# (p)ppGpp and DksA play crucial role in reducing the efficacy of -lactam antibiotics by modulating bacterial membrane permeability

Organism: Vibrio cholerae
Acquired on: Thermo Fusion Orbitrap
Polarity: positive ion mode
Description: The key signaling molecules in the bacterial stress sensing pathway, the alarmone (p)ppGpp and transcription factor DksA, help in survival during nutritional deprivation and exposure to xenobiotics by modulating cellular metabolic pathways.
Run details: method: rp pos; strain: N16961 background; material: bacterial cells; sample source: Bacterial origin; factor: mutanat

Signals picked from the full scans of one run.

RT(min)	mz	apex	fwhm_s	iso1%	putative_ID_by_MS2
1.05	157.0352	2.0e5	9	-	C4H13O2S2+
1.05	277.1030	1.8e5	18	11
1.05	179.0171	6.3e4	9	-
1.08	79.0214	3.1e6	9	2
1.08	231.6134	2.1e5	9	21
1.08	462.2194	1.6e5	9	21
1.11	136.0618	6.9e4	9	-	C5H6N5+
1.14	152.0568	1.6e6	9	5
1.14	118.0864	8.1e5	11	6	C5H12NO2+
1.14	303.1061	1.9e5	9	-	C10H11N10O2+
1.14	72.0809	1.9e5	9	5
1.14	395.1423	8.3e4	9	-
1.17	348.0705	8.1e5	19	11
1.17	325.0881	2.4e5	9	9
1.17	244.0928	7.4e4	16	10
1.17	190.0125	5.5e4	9	-
1.19	113.0347	7.8e5	11	5
1.19	174.0386	2.9e5	9	6
1.19	364.0653	2.0e5	9	11
1.22	249.1081	1.9e5	9	8
1.22	231.0975	9.7e4	9	10	C9H15N2O5+
1.25	245.0632	2.3e5	9	9
1.31	308.0911	4.1e5	16	11
1.37	124.0394	7.7e6	9	6
1.40	150.0585	7.4e5	11	6	Methionine, C5H11NO2S [M+H]+
1.40	133.0318	1.1e5	11	7	C5H9O2S+
1.43	139.0503	7.5e4	16	7	C6H7N2O2+
1.49	364.0653	1.3e5	14	13
1.49	216.1707	5.8e4	21	-
1.55	245.0632	1.4e5	9	10
1.70	137.0459	3.5e6	11	5
1.70	295.0664	5.7e5	11	11
1.70	273.0844	5.4e5	11	11	C10H9N8O2+
1.70	159.0278	3.2e5	14	6
1.84	130.0500	8.7e4	12	-
1.93	245.1132	7.8e4	19	12
1.99	248.0318	9.3e4	11	11	Pyridoxal 5'-phosphate, C8H10NO6P [M+H]+
2.23	202.1801	2.0e5	16	12	4-Hydroxy-1-(2-hydroxyethyl)-2,2,6,6-tetramethylpiperidine, C11H23NO2 [M+H]+
2.23	206.0482	1.6e5	12	9	C7H12NO4S+
2.46	245.0769	4.9e5	12	10
2.46	267.0589	4.6e5	12	10
2.46	113.0347	4.1e5	14	5
2.46	511.1284	9.9e4	12	22
2.46	489.1464	9.2e4	11	17
2.46	329.0293	7.3e4	14	11
2.67	182.0813	9.0e5	11	11	C9H12NO3+
2.67	165.0546	9.1e4	11	12
2.67	136.0757	5.2e4	11	-	C8H10NO+
2.73	371.1015	1.1e6	197	-
2.76	132.1021	9.5e5	11	8
2.76	86.0966	2.1e5	11	6	C5H12N+
2.85	221.1537	4.4e5	193	-	C14H21O2+
2.85	223.0637	2.1e5	193	-
2.85	176.0376	1.4e5	11	7	C6H10NO3S+
2.91	102.9704	9.0e4	161	-
3.00	259.0925	1.4e5	14	12
3.03	132.1020	2.6e6	9	7
3.03	86.0966	4.3e5	9	7
3.14	307.0833	3.6e5	23	20
3.14	613.1594	7.0e4	14	25
3.32	446.1191	2.4e5	424	-
3.35	153.1275	4.7e5	331	-
3.35	372.1000	2.3e5	193	-
3.35	81.0700	1.7e5	523	-
3.35	234.2428	5.4e4	151	-	C13H32NO2+
3.41	215.1390	6.0e4	9	-	C10H19N2O3+
3.44	284.0990	3.3e5	9	11	C10H14N5O5+
3.44	152.0568	3.1e5	11	6	C5H6N5O+
3.47	445.1203	8.4e5	427	-
3.50	240.2015	6.0e4	126	-
3.62	239.1982	4.2e5	128	-
3.70	268.1042	3.4e6	7	11
3.70	269.1014	6.0e4	7	-
3.70	136.0618	5.9e4	7	-
3.70	290.0860	5.3e4	7	-
3.73	169.0472	8.1e4	5	-
3.73	380.1123	6.6e4	7	17
3.79	389.2032	5.6e4	7	-
3.82	261.1446	1.5e5	7	-
3.82	252.1091	1.1e5	5	-
3.82	194.1176	1.1e5	32	11
3.88	137.0459	7.6e6	9	5
3.88	269.0883	7.1e6	9	11
3.88	537.1694	5.6e6	5	21
3.88	552.1802	4.5e6	7	22
3.88	152.0568	2.9e6	7	5
3.88	270.0856	1.1e5	7	-
3.91	284.0991	1.6e7	7	11	C10H14N5O5+
3.91	567.1907	7.3e5	7	24
3.91	285.0962	2.5e5	7	-
3.94	247.1290	5.0e5	7	11	Val-Glu, C10H18N2O5 [M+H]+
3.97	291.0700	4.8e5	12	-
3.97	306.0809	1.5e5	9	9
4.03	375.1147	1.1e5	5	-
4.06	268.1041	3.8e5	7	-	2'-Deoxyguanosine, C10H13N5O4 [M+H]+
4.09	137.0460	5.7e5	7	-
4.09	275.0751	3.0e5	5	-
4.09	253.0931	8.4e4	5	-	Deoxyinosine, C10H12N4O4 [M+H]+
4.21	263.0697	5.5e5	7	9	C9H15N2O5S+
4.21	290.1711	2.3e5	7	-
4.24	356.1201	1.2e5	16	11	C13H18N5O7+
4.26	217.1547	1.3e5	7	-	C10H21N2O3+
4.26	590.6703	5.2e4	9	44
4.32	808.3569	1.0e5	5	35
4.32	404.6823	7.9e4	7	43
4.32	244.1115	6.2e4	7	-	C10H18N3O2S+
4.35	597.6782	7.6e5	7	50
4.35	608.6692	2.4e5	7	48
4.35	619.6603	9.1e4	7	48
4.35	616.6515	6.8e4	7	43
4.35	624.1336	6.2e4	7	85
4.38	276.1079	2.0e6	9	12	C11H18NO7+
4.38	573.1905	2.0e6	5	25
4.38	298.0899	1.1e6	9	13	C11H17NNaO7+
4.38	437.1767	7.7e4	7	-
4.38	314.0637	6.9e4	7	-
4.38	321.1656	5.8e4	7	-	C13H25N2O7+
4.38	186.0761	5.5e4	9	-
4.38	355.1851	5.3e4	5	-
4.41	737.3199	7.9e4	7	-
4.41	360.0602	5.1e4	7	-
4.47	281.0744	5.2e4	7	-
4.50	166.0863	6.1e6	5	9	C9H12NO2+
4.50	120.0810	9.0e5	7	-	C8H10N+
4.50	188.0682	8.0e4	5	-
4.56	298.1146	1.6e5	7	-
4.59	808.3569	2.5e5	7	38
4.59	288.1918	1.6e5	5	15	C13H26N3O4+
4.59	404.6823	1.4e5	7	39
4.59	367.6407	1.2e5	7	26
4.62	525.1828	1.4e5	7	24
4.62	463.2399	7.1e4	5	-
4.62	318.2024	7.0e4	9	-	C14H28N3O5+
4.71	137.1327	5.8e5	525	-
4.71	219.1339	9.7e4	5	-
4.74	648.2723	8.9e4	5	-
4.77	233.1496	7.8e4	5	-
4.80	261.1446	4.2e5	9	13	C11H21N2O5+
4.86	255.0588	2.1e5	20	11	C8H12N2NaO6+
4.86	260.1605	1.0e5	7	-	C11H22N3O4+
4.86	233.0768	7.8e4	20	11	C8H13N2O6+
4.88	302.1964	4.7e5	5	-
4.91	220.1180	2.2e5	5	-	pantothenic acid, C9H17NO5 [M+H]+
4.91	242.0999	1.2e5	5	-
4.91	229.1547	9.0e4	7	-
4.94	209.0421	1.8e5	5	-
4.94	169.0495	1.1e5	11	-
4.97	671.8518	6.1e4	5	67
5.00	233.1496	2.5e5	7	-
5.00	243.1829	2.2e5	5	27
5.00	163.9767	1.1e5	303	-
5.06	261.1445	8.6e4	7	-
5.09	360.2130	7.1e4	5	-	C16H30N3O6+
5.12	326.1097	2.8e6	7	14
5.12	348.0916	4.2e5	7	12
5.12	152.0567	1.2e5	7	-
5.12	364.0655	5.4e4	7	-
5.15	401.7372	7.4e4	5	43
5.18	311.0987	6.0e5	5	-	C12H15N4O6+
5.18	719.3094	3.6e5	5	35
5.18	333.0806	2.0e5	5	-	C12H14N4NaO6+
5.18	534.2771	8.7e4	5	-	C22H40N5O10+
5.18	137.0459	5.2e4	9	-
5.21	231.1703	2.2e5	7	-
5.27	229.1547	2.4e5	7	13
5.27	730.2428	2.2e5	5	31
5.27	487.2876	2.1e5	5	24	C21H39N6O7+
5.27	365.6251	1.6e5	5	32
5.30	302.2075	9.2e4	5	17
5.30	221.1698	7.3e4	5	-
5.48	293.1909	7.6e4	7	-
5.51	298.0970	9.4e5	7	12	5'-methylthioadenosine, C11H15N5O3S [M+H]+
5.51	205.0973	7.9e5	5	11	Tryptophan, C11H12N2O2 [M+H]+
5.51	188.0707	2.7e5	5	-
5.51	231.1704	2.1e5	7	12	ValylIsoleucine, C11H22N2O3 [M+H]+
5.51	549.0782	8.8e4	9	37
5.54	473.2538	2.5e5	5	47
5.54	728.2271	1.4e5	7	35
5.54	364.6174	5.5e4	7	-
5.60	820.8491	8.9e4	7	74
5.63	296.1356	1.4e6	7	14
5.69	174.0220	7.1e4	11	9	C6H8NO3S+
5.71	396.5441	6.0e4	9	-
5.80	316.2119	8.4e4	5	-	C16H30NO5+
5.83	371.2168	4.1e5	9	37
5.83	556.3216	9.2e4	7	63
5.83	371.7183	5.3e4	7	41
5.86	231.1704	4.9e5	7	15	C11H23N2O3+
6.04	786.1645	9.6e4	7	-
6.07	316.2231	1.5e5	5	-	C15H30N3O4+
6.07	185.0808	6.9e4	12	13	C9H13O4+
6.10	346.1973	1.7e5	7	-
6.31	149.0026	1.3e5	282	-
6.37	245.1860	7.1e4	7	-	C12H25N2O3+
6.39	125.0390	5.8e4	232	-
6.45	450.2167	1.7e5	5	43
6.54	674.3722	7.3e4	7	-
6.60	457.1119	2.9e5	7	-	flavin mononucleotide, C17H21N4O9P [M+H]+
6.63	452.2299	1.2e5	7	55
6.72	414.8971	1.1e5	9	58
